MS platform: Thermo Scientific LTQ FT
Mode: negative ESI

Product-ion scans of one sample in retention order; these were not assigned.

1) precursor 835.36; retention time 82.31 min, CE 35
-----
589.84/4
592.00/6
599.30/100
600.32/36
601.39/6
-----

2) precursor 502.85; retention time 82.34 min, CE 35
-----
258.86/9
260.86/15
280.89/7
282.93/3
316.78/24
317.83/3
318.82/27
319.85/4
442.81/72
444.04/12
444.81/100
445.77/21
446.88/14
456.81/4
458.77/8
-----

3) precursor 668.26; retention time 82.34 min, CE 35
-----
201.98/12
244.06/12
262.01/81
262.99/10
304.01/12
321.67/7
403.97/3
405.12/35
446.96/100
447.98/20
465.04/35
466.06/9
477.83/4
608.68/36
609.77/12
610.80/28
611.69/4
621.85/4
626.11/25
627.13/8
-----

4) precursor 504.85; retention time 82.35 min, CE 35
-----
260.81/14
262.85/6
282.97/7
316.81/5
318.80/32
320.82/16
444.79/100
445.98/17
446.82/63
447.85/11
458.77/7
460.62/6
-----

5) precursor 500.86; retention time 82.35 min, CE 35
-----
258.86/13
280.82/6
316.75/33
442.74/100
443.74/15
444.77/3
456.68/8
-----

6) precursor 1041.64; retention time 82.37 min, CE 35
-----
545.24/6
631.19/99
857.21/100
-----

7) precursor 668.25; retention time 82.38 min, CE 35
-----
201.96/14
244.06/10
262.05/71
263.15/5
276.07/5
303.95/16
304.97/3
370.01/3
405.02/24
406.19/4
446.99/100
448.05/23
448.95/3
464.97/39
465.88/6
608.63/34
609.96/13
610.70/32
611.73/9
621.32/3
622.25/5
626.10/29
627.19/9
649.88/9
-----

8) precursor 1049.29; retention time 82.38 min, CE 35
-----
465.13/9
506.96/13
524.75/22
608.13/4
625.76/5
668.08/86
669.01/8
709.97/100
711.00/6
727.85/16
978.48/3
1031.97/5
-----

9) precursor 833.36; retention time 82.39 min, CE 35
-----
589.82/14
591.94/6
599.30/100
600.41/31
-----

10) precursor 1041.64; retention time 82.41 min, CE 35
-----
545.29/5
587.28/4
631.15/100
857.33/95
-----

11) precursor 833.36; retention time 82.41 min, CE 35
-----
589.92/11
590.93/3
591.99/5
599.35/100
600.29/31
-----

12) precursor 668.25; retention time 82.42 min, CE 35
-----
202.02/16
243.99/11
244.99/4
262.05/80
263.16/5
303.94/12
321.86/5
405.07/25
406.05/5
447.00/100
448.03/19
465.08/35
608.05/3
608.71/30
609.77/8
610.73/32
611.77/8
626.09/28
627.15/3
-----

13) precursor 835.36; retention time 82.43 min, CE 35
-----
589.88/5
591.99/6
599.32/100
600.35/29
601.32/7
-----

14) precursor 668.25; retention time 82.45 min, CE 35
-----
201.99/18
219.84/4
244.13/11
262.11/79
263.01/8
303.93/11
321.82/6
345.09/4
405.00/43
406.17/7
447.03/100
447.97/17
465.10/41
466.09/5
608.02/6
608.64/23
609.80/5
610.82/18
611.83/7
622.59/3
626.09/28
627.17/8
649.96/3
-----

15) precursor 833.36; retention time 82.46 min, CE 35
-----
589.82/12
590.94/4
591.94/5
599.33/100
600.39/35
-----

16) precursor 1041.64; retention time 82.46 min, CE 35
-----
545.13/3
587.20/4
631.16/100
856.71/7
857.36/91
-----

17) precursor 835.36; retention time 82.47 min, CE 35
-----
589.98/4
591.34/4
592.04/5
599.29/100
600.31/31
601.41/8
-----

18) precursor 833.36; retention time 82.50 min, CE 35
-----
589.83/14
591.87/6
599.36/100
600.37/31
-----

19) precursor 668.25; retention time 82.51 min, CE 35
-----
202.01/17
244.05/9
245.25/3
262.06/82
276.04/5
304.02/14
321.76/4
405.07/30
406.12/7
447.05/100
447.99/17
465.00/29
466.01/9
598.23/3
607.92/4
608.77/15
609.87/6
610.76/13
611.78/10
626.07/26
627.16/11
644.02/4
649.90/4
-----

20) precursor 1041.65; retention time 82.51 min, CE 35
-----
545.35/4
587.30/4
631.18/100
857.25/93
1011.63/6
-----

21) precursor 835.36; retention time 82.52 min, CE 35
-----
589.85/5
591.94/6
599.34/100
600.33/36
601.26/7
-----

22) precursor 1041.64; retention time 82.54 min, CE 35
-----
545.24/5
587.28/4
631.21/95
857.17/100
1018.66/3
-----

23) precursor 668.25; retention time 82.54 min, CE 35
-----
202.09/14
219.49/3
244.06/7
262.00/89
262.94/5
304.04/11
321.83/6
405.04/28
406.16/4
447.05/100
448.10/20
465.00/33
466.01/6
608.16/12
608.79/26
609.69/7
610.77/34
611.83/6
626.15/29
627.14/8
650.24/6
-----

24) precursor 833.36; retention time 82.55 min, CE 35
-----
589.84/15
590.75/3
591.92/4
599.30/100
600.40/32
-----

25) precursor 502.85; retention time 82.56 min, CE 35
-----
258.82/10
260.91/11
280.96/5
282.93/4
316.77/24
318.84/27
442.80/53
443.80/8
444.78/100
445.78/14
456.71/5
458.79/8
-----

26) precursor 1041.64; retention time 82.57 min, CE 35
-----
545.22/6
587.22/4
631.24/97
857.23/100
-----

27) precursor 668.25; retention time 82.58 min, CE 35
-----
202.15/18
219.85/4
244.04/16
262.02/76
263.10/6
304.04/7
321.68/4
404.22/5
404.99/23
446.95/100
448.16/21
465.11/34
466.09/4
608.15/14
608.81/12
610.04/7
610.76/23
611.90/3
626.08/34
627.14/7
-----

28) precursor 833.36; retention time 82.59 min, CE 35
-----
589.76/12
590.93/3
592.04/6
599.31/100
600.33/30
-----

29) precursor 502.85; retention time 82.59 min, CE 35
-----
258.80/10
260.90/11
280.87/5
316.73/22
318.80/25
442.82/59
443.81/8
444.81/100
445.78/13
456.79/4
458.88/7
-----

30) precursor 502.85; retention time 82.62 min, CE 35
-----
258.83/12
260.88/12
280.83/5
316.78/26
318.83/28
442.82/62
444.05/17
444.78/100
445.74/18
456.72/5
458.73/8
-----

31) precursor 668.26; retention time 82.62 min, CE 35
-----
202.11/19
244.07/6
262.12/82
263.15/7
275.98/3
303.97/12
321.65/6
399.05/4
402.10/4
403.87/7
405.14/30
447.00/100
448.07/15
465.12/26
466.10/6
477.72/5
608.71/29
609.86/13
610.79/23
611.80/9
622.39/3
626.08/26
627.18/7
-----

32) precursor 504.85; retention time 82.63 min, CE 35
-----
258.92/4
260.81/15
262.89/4
282.83/6
316.88/7
318.75/38
320.75/19
444.76/100
445.75/17
446.76/74
447.86/12
448.91/3
458.80/8
460.81/5
-----

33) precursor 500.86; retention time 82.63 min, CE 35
-----
258.87/13
280.87/4
316.78/31
442.78/100
443.77/15
444.81/8
456.79/10
-----

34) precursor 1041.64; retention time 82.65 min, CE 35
-----
404.18/3
545.26/5
587.38/4
631.18/97
857.20/100
-----

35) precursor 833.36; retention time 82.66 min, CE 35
-----
589.86/13
591.00/4
591.93/7
599.33/100
600.30/32
-----

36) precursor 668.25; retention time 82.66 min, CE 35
-----
202.05/15
244.16/11
262.07/79
262.98/8
303.98/11
305.07/5
321.88/3
405.09/27
406.24/6
446.99/100
448.10/16
464.99/39
466.18/5
505.61/3
608.13/3
608.79/27
609.78/6
610.68/18
611.70/9
626.11/26
627.13/7
-----

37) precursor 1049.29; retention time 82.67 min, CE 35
-----
465.02/8
506.84/13
524.77/19
625.84/7
668.05/82
669.14/5
709.99/100
711.09/6
727.83/19
1026.28/3
-----

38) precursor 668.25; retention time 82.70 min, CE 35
-----
202.08/15
243.96/11
261.98/85
263.10/5
303.87/12
321.89/4
398.94/4
404.26/6
405.01/34
406.06/4
447.01/100
448.06/19
465.03/28
466.04/6
608.62/38
609.63/10
610.73/25
611.70/4
625.98/32
627.02/10
-----

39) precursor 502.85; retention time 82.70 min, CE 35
-----
258.85/10
260.81/9
280.84/6
316.82/24
318.79/28
442.76/58
443.75/10
444.76/100
445.66/13
456.68/4
458.77/7
-----

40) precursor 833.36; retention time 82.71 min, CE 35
-----
589.82/13
591.06/4
592.08/8
599.33/100
600.45/30
-----

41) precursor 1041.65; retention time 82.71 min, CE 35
-----
545.15/5
587.17/5
631.16/100
856.76/14
857.37/82
-----

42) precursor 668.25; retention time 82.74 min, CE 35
-----
202.02/11
219.90/4
244.17/10
262.03/87
263.11/7
275.99/4
303.84/9
321.82/7
357.31/3
399.11/5
405.12/26
447.01/100
448.04/21
449.00/4
464.98/32
466.01/8
608.58/24
609.60/7
610.70/18
611.68/7
626.18/25
627.18/7
-----

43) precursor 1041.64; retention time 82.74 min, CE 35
-----
545.12/6
587.38/3
631.23/100
857.18/91
-----

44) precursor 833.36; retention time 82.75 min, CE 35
-----
589.83/12
591.83/5
599.25/100
600.26/33
-----

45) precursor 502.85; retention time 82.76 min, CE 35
-----
258.88/11
260.79/12
280.96/5
282.85/5
316.81/29
318.79/29
442.77/57
443.77/10
444.76/100
445.84/16
446.84/9
456.74/7
458.69/8
-----

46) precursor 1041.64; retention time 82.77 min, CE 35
-----
545.18/6
587.13/4
631.16/97
857.20/100
-----

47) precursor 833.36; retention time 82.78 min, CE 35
-----
589.96/12
590.91/3
591.97/6
599.31/100
600.29/33
-----

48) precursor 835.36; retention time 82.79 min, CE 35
-----
589.87/6
591.85/7
599.29/100
600.28/34
601.30/8
-----

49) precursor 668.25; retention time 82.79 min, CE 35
-----
201.98/16
243.92/7
262.00/77
262.97/7
303.83/14
304.97/4
321.84/4
398.95/5
405.05/30
406.09/4
447.05/100
448.13/21
465.00/40
608.48/24
609.60/7
610.69/15
611.84/7
626.12/27
627.07/6
650.03/3
-----

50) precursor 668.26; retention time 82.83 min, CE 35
-----
202.03/20
244.13/8
262.01/77
263.07/5
276.10/5
303.99/14
304.97/4
321.86/6
405.08/28
406.19/5
446.92/100
448.03/14
465.18/19
466.24/6
608.55/21
610.74/12
611.76/4
626.05/34
627.11/5
649.88/4
-----

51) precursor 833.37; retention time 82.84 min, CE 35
-----
589.92/11
599.30/100
600.38/34
-----
